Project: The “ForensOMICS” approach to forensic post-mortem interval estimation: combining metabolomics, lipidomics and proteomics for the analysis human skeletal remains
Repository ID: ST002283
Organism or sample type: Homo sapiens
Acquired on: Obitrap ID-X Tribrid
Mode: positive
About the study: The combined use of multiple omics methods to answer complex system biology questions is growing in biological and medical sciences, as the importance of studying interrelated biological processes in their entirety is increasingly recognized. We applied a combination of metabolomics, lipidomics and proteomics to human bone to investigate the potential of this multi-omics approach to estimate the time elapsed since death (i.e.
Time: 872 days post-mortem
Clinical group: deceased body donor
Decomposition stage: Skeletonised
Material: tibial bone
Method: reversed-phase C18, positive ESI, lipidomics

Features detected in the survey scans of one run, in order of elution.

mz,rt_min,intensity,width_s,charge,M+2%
1008.843,8.77,1.2e6,20,-,-
1004.816,8.77,1.1e6,13,-,-
958.735,8.77,7.6e5,5,-,-
1002.758,8.78,1.6e6,62,-,-
888.692,8.78,1.2e6,10,-,-
959.809,8.78,1.1e6,19,-,-
873.693,8.78,7.3e5,6,-,-
802.622,8.78,6.4e5,3,-,-
1038.778,8.79,1.2e6,36,-,-
622.105,8.79,1.1e6,24,-,-
900.696,8.79,9.8e5,9,-,-
714.583,8.79,8.7e5,8,-,-
757.559,8.79,8.2e5,4,-,-
568.735,8.79,7.6e5,6,-,-
760.577,8.79,7.3e5,3,-,-
628.499,8.79,6.4e5,10,-,-
961.751,8.80,2.6e6,57,-,-
1022.784,8.80,1.7e6,19,-,-
844.586,8.80,1.2e6,73,-,-
946.654,8.80,9.6e5,20,-,-
636.446,8.80,9.6e5,7,-,-
810.643,8.80,9.5e5,6,-,-
788.641,8.80,9.5e5,9,-,-
597.751,8.80,8.9e5,6,-,-
549.062,8.80,8.6e5,17,-,-
690.997,8.80,8.2e5,6,-,-
539.384,8.80,7.6e5,5,-,-
656.531,8.80,7.5e5,9,-,-
491.876,8.80,7.2e5,3,-,-
584.437,8.80,7.2e5,17,-,-
924.697,8.80,7.1e5,5,-,-
741.606,8.81,1.5e6,5,-,-
914.708,8.81,1.4e6,9,1,-
825.621,8.81,8.7e5,5,-,-
885.759,8.81,8.1e5,5,-,-
897.677,8.81,7.3e5,17,-,-
1024.794,8.81,6.4e5,3,-,-
859.103,8.82,7.0e5,6,-,-
740.602,8.84,2.8e6,5,-,-
483.376,8.84,1.2e6,25,-,-
860.701,8.84,1.1e6,7,-,-
936.821,8.84,9.9e5,4,-,-
568.566,8.84,8.6e5,4,-,-
843.705,8.84,7.6e5,7,-,-
558.417,8.84,6.2e5,10,-,-
877.660,8.84,5.9e5,6,-,-
777.643,8.85,1.8e6,12,-,-
550.419,8.85,1.1e6,46,-,-
698.592,8.85,1.1e6,6,-,-
1023.788,8.85,1.1e6,15,-,-
638.973,8.85,9.5e5,15,-,-
452.395,8.85,6.7e5,11,-,-
624.555,8.85,6.2e5,3,-,-
598.419,8.85,5.7e5,3,-,-
832.666,8.86,2.3e6,8,1,-
747.613,8.86,7.6e5,8,-,-
563.737,8.86,6.8e5,7,-,-
906.698,8.86,6.7e5,8,-,-
1000.813,8.86,6.6e5,11,-,-
593.088,8.86,6.0e5,3,-,-
766.618,8.86,2.3e6,5,1,-
816.672,8.86,2.2e6,4,-,-
926.756,8.86,1.6e6,13,1,-
962.835,8.86,1.2e6,8,-,-
866.599,8.86,1.2e6,10,-,-
369.352,8.86,1.1e6,5,-,-
836.695,8.86,1.0e6,9,-,-
837.698,8.86,8.7e5,7,-,-
565.566,8.86,8.3e5,2,-,-
880.685,8.86,7.5e5,5,-,-
668.984,8.86,6.6e5,4,-,-
820.012,8.86,6.4e5,4,-,-
742.618,8.88,2.8e6,6,1,-
972.736,8.88,1.6e6,4,1,-
898.716,8.88,1.2e6,12,-,-
901.752,8.88,1.0e6,4,-,-
743.579,8.89,9.7e5,8,-,-
1030.789,8.89,8.8e5,25,-,-
731.960,8.89,7.5e5,8,-,-
528.406,8.89,7.5e5,7,-,-
1046.786,8.89,7.2e5,6,-,-
708.512,8.90,5.7e5,3,-,-
769.594,8.91,1.2e6,12,-,-
580.430,8.91,9.3e5,7,-,-
568.735,8.91,9.0e5,13,-,-
622.440,8.91,7.9e5,4,-,-
687.934,8.91,7.1e5,4,-,-
825.699,8.92,2.5e6,14,-,-
801.621,8.92,2.2e6,5,-,-
593.088,8.92,8.7e5,6,-,-
524.374,8.92,7.8e5,6,-,-
483.879,8.92,6.9e5,8,-,-
596.510,8.92,6.7e5,16,-,-
636.780,8.92,6.7e5,3,-,-
946.721,8.93,1.4e6,3,-,-
958.732,8.93,8.1e5,16,-,-
745.589,8.93,7.3e5,7,-,-
536.403,8.93,5.8e5,6,-,-
827.636,8.94,1.7e6,13,1,-
621.770,8.94,1.0e6,29,-,-
773.589,8.94,7.7e5,3,-,-
651.456,8.94,7.6e5,10,-,-
539.384,8.94,6.9e5,5,-,-
924.696,8.94,6.8e5,5,-,-
802.655,8.95,2.7e6,11,1,-
986.764,8.95,2.5e6,34,-,-
726.624,8.95,2.1e6,5,1,-
817.676,8.95,1.9e6,6,-,-
696.577,8.95,1.3e6,11,-,-
844.703,8.95,1.1e6,12,-,-
568.400,8.95,1.1e6,11,-,-
825.620,8.95,9.7e5,5,-,-
523.001,8.95,7.5e5,7,-,-
853.651,8.96,9.7e5,15,-,-
885.758,8.96,9.5e5,5,-,-
1082.803,8.96,9.2e5,8,-,-
1032.804,8.96,8.6e5,18,-,-
665.921,8.96,7.2e5,2,-,-
923.692,8.97,1.5e6,19,-,-
799.605,8.97,8.7e5,4,1,-
770.599,8.97,6.6e5,7,-,-
1009.807,8.97,5.6e5,6,-,-
910.771,8.97,2.8e6,17,1,-
950.716,8.97,1.1e6,10,-,-
758.221,8.97,7.5e5,3,-,-
628.499,8.97,6.2e5,6,-,-
744.633,8.98,1.6e6,6,1,-
884.754,8.99,1.5e6,10,-,-
778.618,8.99,1.1e6,14,-,-
933.716,9.00,8.1e5,10,-,-
710.593,9.01,2.8e6,8,-,-
519.043,9.01,7.4e5,10,3,-
539.384,9.01,6.7e5,3,-,-
742.619,9.02,2.4e6,4,-,-
1169.853,9.02,2.4e6,14,-,-
929.759,9.02,1.9e6,7,-,-
1141.821,9.02,1.3e6,17,-,-
828.674,9.02,1.2e6,7,1,-
763.628,9.02,1.2e6,11,-,-
775.604,9.02,8.8e5,3,-,-
722.593,9.02,7.9e5,11,-,-
549.062,9.02,6.2e5,7,-,-
728.640,9.03,2.6e6,4,1,-
703.540,9.03,7.9e5,12,-,-
621.393,9.03,7.2e5,10,-,-
638.973,9.03,6.7e5,7,-,-
932.138,9.03,6.1e5,2,-,-
689.525,9.03,5.7e5,4,-,-
852.690,9.04,2.5e6,7,-,-
1006.788,9.04,1.6e6,28,1,-
761.589,9.04,1.6e6,4,-,-
1008.803,9.04,1.4e6,20,-,-
643.406,9.04,1.0e6,24,-,-
914.760,9.05,2.9e6,20,-,-
762.625,9.05,2.2e6,12,-,-
783.688,9.05,1.8e6,3,-,-
998.791,9.05,1.6e6,12,-,-
773.589,9.05,1.5e6,3,1,-
936.784,9.05,1.4e6,7,1,-
753.973,9.05,9.1e5,18,-,-
834.613,9.05,9.0e5,11,-,-
967.664,9.05,8.4e5,14,-,-
1170.855,9.05,8.3e5,7,-,-
687.934,9.05,8.1e5,7,-,-
580.430,9.05,7.9e5,12,-,-
513.420,9.05,7.2e5,6,-,-
711.596,9.06,1.4e6,9,-,-
539.050,9.06,9.3e5,9,-,-
1009.808,9.08,9.1e5,7,-,-
597.751,9.08,5.8e5,4,-,-
799.605,9.09,1.3e6,7,1,-
709.947,9.09,1.1e6,18,-,-
583.410,9.09,1.0e6,9,-,-
558.417,9.09,9.9e5,5,-,-
839.711,9.09,9.3e5,4,-,-
910.124,9.09,8.3e5,8,-,-
725.612,9.09,7.9e5,8,-,-
628.500,9.09,7.3e5,6,-,-
786.630,9.10,1.0e6,13,-,-
815.629,9.10,9.6e5,11,-,-
958.774,9.10,8.1e5,9,-,-
1032.805,9.10,7.0e5,6,-,-
943.792,9.11,9.0e5,16,-,-
745.638,9.11,7.7e5,4,-,-
838.707,9.11,1.7e6,6,-,-
524.375,9.11,8.2e5,6,-,-
662.572,9.12,1.4e6,6,1,-
843.669,9.12,7.9e5,3,-,-
539.384,9.12,6.3e5,3,-,-
617.511,9.13,2.3e6,5,1,-
945.650,9.13,1.9e6,3,-,-
872.741,9.13,1.8e6,17,-,-
915.766,9.13,1.7e6,19,-,-
1016.810,9.13,1.5e6,42,1,-
775.986,9.13,1.4e6,14,-,-
785.626,9.13,1.4e6,13,-,-
751.627,9.13,1.3e6,7,-,-
548.504,9.13,1.3e6,4,-,-
731.960,9.13,1.3e6,19,-,-
843.707,9.13,1.2e6,19,-,-
